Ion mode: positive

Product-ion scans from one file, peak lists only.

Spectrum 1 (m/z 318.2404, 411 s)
1) pk 318.240 100

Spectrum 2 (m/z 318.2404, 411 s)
1) pk 160.047 2
2) pk 235.132 2
3) pk 318.240 100

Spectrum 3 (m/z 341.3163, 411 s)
1) pk 341.316 100

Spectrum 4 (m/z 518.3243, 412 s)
1) pk 518.324 100

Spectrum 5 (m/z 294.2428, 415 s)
1) pk 294.243 100

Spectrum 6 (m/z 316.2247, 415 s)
1) pk 316.225 100

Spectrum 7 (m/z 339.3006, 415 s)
1) pk 339.301 100

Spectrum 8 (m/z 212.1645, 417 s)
1) pk 212.165 100

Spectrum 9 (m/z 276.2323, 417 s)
1) pk 276.232 100

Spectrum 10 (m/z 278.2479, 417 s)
1) pk 278.248 100

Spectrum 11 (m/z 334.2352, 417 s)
1) pk 334.235 100

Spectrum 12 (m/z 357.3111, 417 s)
1) pk 357.311 100

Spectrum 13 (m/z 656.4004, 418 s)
1) pk 656.401 100

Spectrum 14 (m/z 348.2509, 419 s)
1) pk 348.251 100

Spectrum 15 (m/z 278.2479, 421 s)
1) pk 278.248 100

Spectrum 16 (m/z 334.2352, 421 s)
1) pk 334.235 100

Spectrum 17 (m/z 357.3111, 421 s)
1) pk 357.311 100

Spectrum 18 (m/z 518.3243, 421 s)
1) pk 518.324 100

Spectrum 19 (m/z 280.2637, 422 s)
1) pk 280.264 100

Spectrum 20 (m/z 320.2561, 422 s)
1) pk 320.256 100

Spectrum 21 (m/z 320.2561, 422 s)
1) pk 59.886 2
2) pk 74.109 3
3) pk 128.862 2
4) pk 252.867 2
5) pk 320.256 100

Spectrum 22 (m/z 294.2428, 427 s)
1) pk 294.243 100

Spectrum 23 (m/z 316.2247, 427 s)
1) pk 316.225 100

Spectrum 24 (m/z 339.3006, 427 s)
1) pk 339.301 100

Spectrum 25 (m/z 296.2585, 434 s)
1) pk 296.258 100

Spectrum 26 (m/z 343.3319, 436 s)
1) pk 343.332 100

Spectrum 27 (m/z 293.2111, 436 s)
1) pk 293.211 100

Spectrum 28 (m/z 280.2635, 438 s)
1) pk 280.264 100

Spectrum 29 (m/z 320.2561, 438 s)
1) pk 320.256 100

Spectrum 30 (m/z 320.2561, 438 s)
1) pk 74.103 1
2) pk 86.899 1
3) pk 320.256 100

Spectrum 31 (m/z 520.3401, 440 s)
1) pk 520.340 100

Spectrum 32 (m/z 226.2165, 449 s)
1) pk 226.217 100

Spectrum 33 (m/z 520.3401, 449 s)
1) pk 520.340 100

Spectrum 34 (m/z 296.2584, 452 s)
1) pk 296.258 100

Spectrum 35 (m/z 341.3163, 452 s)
1) pk 341.316 100

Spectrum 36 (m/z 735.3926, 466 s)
1) pk 735.393 100

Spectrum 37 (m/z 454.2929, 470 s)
1) pk 454.293 100

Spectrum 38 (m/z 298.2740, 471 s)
1) pk 298.274 100

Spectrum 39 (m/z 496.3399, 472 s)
1) pk 496.340 100

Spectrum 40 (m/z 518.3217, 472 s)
1) pk 518.322 100

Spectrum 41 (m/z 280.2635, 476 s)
1) pk 280.263 100

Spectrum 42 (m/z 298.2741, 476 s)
1) pk 298.274 100

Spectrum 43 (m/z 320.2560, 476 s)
1) pk 320.256 100

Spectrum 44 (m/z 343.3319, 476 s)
1) pk 343.332 100

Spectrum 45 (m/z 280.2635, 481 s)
1) pk 280.263 100

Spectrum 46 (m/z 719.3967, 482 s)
1) pk 719.397 100

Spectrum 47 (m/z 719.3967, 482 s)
1) pk 85.029 16
2) pk 97.029 11
3) pk 173.949 10
4) pk 441.171 39
5) pk 643.668 12
6) pk 694.088 13
7) pk 719.396 100

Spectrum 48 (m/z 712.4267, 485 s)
1) pk 712.427 100

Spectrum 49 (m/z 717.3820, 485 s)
1) pk 717.382 100

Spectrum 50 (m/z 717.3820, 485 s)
1) pk 61.029 53
2) pk 67.055 29
3) pk 74.092 34
4) pk 85.029 53
5) pk 93.070 49
6) pk 97.029 31
7) pk 463.499 29
8) pk 467.190 36
9) pk 491.262 43
10) pk 717.379 100

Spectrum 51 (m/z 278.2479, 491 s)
1) pk 278.248 100

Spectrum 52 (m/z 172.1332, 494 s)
1) pk 172.133 100

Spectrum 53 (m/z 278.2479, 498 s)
1) pk 278.248 100

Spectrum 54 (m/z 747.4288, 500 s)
1) pk 747.429 100

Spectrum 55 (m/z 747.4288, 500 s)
1) pk 73.029 14
2) pk 91.040 15
3) pk 123.057 11
4) pk 156.812 11
5) pk 227.989 12
6) pk 278.187 13
7) pk 400.694 13
8) pk 519.294 17
9) pk 747.427 100

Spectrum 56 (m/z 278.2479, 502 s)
1) pk 278.248 100

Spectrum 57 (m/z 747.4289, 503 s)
1) pk 747.429 100

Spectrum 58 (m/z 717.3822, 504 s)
1) pk 717.382 100

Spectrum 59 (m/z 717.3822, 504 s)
1) pk 61.029 24
2) pk 64.076 27
3) pk 85.029 27
4) pk 138.021 22
5) pk 164.874 24
6) pk 234.196 34
7) pk 439.156 54
8) pk 503.187 26
9) pk 519.291 28
10) pk 717.377 100

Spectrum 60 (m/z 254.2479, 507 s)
1) pk 254.248 100

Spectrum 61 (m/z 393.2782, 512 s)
1) pk 393.278 100

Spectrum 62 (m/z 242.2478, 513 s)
1) pk 242.248 100

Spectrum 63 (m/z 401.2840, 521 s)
1) pk 401.284 100

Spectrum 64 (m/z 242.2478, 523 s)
1) pk 242.248 100

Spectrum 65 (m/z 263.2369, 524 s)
1) pk 263.237 100

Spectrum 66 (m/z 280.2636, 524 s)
1) pk 280.264 100

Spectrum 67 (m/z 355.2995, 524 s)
1) pk 355.299 100

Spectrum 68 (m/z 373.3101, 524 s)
1) pk 373.310 100

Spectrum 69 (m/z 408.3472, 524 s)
1) pk 408.347 100

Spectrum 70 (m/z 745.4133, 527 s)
1) pk 745.413 100

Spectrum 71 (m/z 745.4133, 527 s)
1) pk 74.093 30
2) pk 81.071 31
3) pk 97.029 40
4) pk 104.888 25
5) pk 197.214 30
6) pk 344.714 31
7) pk 467.189 100
8) pk 519.290 53
9) pk 625.992 30
10) pk 745.406 99

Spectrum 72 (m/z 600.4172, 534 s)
1) pk 599.409 25
2) pk 600.417 100

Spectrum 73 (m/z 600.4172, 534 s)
1) pk 93.070 70
2) pk 105.070 47
3) pk 107.086 42
4) pk 119.085 49
5) pk 157.101 59
6) pk 159.117 74
7) pk 212.094 54
8) pk 221.154 81
9) pk 352.239 100
10) pk 520.350 77

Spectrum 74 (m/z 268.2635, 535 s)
1) pk 268.264 100

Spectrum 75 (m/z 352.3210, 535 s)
1) pk 352.321 100

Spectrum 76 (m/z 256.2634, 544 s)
1) pk 256.263 100

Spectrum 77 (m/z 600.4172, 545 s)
1) pk 600.417 100

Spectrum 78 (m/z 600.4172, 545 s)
1) pk 74.100 51
2) pk 121.101 46
3) pk 157.101 53
4) pk 203.143 55
5) pk 221.153 86
6) pk 303.195 73
7) pk 352.239 100
8) pk 359.710 44
9) pk 520.345 52
10) pk 600.419 80

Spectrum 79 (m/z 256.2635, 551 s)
1) pk 256.264 100

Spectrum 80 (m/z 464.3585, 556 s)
1) pk 464.359 100

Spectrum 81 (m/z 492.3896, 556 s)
1) pk 492.390 100

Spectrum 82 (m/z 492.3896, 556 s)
1) pk 64.964 35
2) pk 74.096 37
3) pk 76.957 38
4) pk 83.031 37
5) pk 94.937 33
6) pk 171.138 100
7) pk 214.993 32
8) pk 369.327 38
9) pk 389.396 37
10) pk 492.390 88

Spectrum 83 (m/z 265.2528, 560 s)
1) pk 265.253 100

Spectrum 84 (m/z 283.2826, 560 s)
1) pk 282.280 100
2) pk 283.283 20

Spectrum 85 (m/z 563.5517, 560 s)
1) pk 563.552 100

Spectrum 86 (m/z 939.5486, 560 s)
1) pk 939.550 100

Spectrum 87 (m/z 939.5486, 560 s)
1) pk 69.914 4
2) pk 73.006 5
3) pk 497.183 19
4) pk 524.169 5
5) pk 556.197 51
6) pk 569.203 6
7) pk 597.199 5
8) pk 629.226 100
9) pk 661.252 50
10) pk 939.556 14

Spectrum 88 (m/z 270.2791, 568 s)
1) pk 270.279 100

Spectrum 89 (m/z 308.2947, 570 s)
1) pk 308.295 100

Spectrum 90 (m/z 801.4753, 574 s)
1) pk 801.476 100

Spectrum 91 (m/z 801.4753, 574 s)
1) pk 74.091 69
2) pk 79.055 68
3) pk 88.905 42
4) pk 147.156 42
5) pk 231.095 45
6) pk 715.394 100

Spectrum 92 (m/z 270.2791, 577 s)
1) pk 270.279 100

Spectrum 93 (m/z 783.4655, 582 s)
1) pk 783.465 100

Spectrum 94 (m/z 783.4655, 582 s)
1) pk 61.029 53
2) pk 97.029 43
3) pk 158.122 37
4) pk 184.073 88
5) pk 239.917 39
6) pk 315.194 55
7) pk 340.973 38
8) pk 491.264 100
9) pk 649.154 38
10) pk 655.506 39

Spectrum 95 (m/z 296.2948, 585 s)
1) pk 296.295 100

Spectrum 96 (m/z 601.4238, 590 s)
1) pk 599.410 18
2) pk 601.424 100

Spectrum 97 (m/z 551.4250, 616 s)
1) pk 551.425 100

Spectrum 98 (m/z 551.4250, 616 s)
1) pk 69.071 50
2) pk 105.070 47
3) pk 107.086 48
4) pk 119.086 75
5) pk 121.101 48
6) pk 133.102 46
7) pk 145.101 64
8) pk 147.117 56
9) pk 157.101 42
10) pk 551.420 100

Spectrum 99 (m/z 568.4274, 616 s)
1) pk 567.420 34
2) pk 568.427 100

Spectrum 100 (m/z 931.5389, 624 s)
1) pk 931.539 100
